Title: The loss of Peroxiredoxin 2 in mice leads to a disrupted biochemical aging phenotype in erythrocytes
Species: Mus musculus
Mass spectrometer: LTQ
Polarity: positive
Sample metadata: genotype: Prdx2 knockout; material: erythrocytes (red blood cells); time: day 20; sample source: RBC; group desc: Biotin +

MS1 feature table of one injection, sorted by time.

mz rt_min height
428.1 6.14 4.2e4
423.4 6.14 3.2e4
852.9 6.14 2.3e4
875.2 6.14 2.1e4
850.9 6.14 2.1e4
292.1 6.14 2.0e4
652.3 6.14 1.8e4
386.4 6.14 1.7e4
645.4 6.14 1.5e4
248.1 6.14 1.4e4
480.1 6.14 1.3e4
247.1 6.14 1.1e4
803.6 6.15 5.5e4
615.3 6.15 5.4e4
896.4 6.15 4.7e4
356.2 6.15 4.2e4
637.7 6.15 3.5e4
415.5 6.15 2.8e4
872.5 6.15 2.6e4
877.4 6.15 2.4e4
903.8 6.15 2.3e4
318.8 6.15 1.9e4
264.1 6.15 1.5e4
662.3 6.15 1.3e4
522.0 6.15 1.3e4
882.6 6.15 1.2e4
951.3 6.15 9.3e3
467.1 6.16 3.5e4
191.1 6.16 2.9e4
400.3 6.16 2.6e4
872.7 6.16 2.5e4
293.0 6.16 2.5e4
900.7 6.16 2.3e4
258.1 6.16 2.2e4
672.3 6.16 1.9e4
237.3 6.16 1.8e4
496.3 6.16 1.6e4
713.6 6.16 1.4e4
380.2 6.16 1.3e4
929.5 6.16 1.3e4
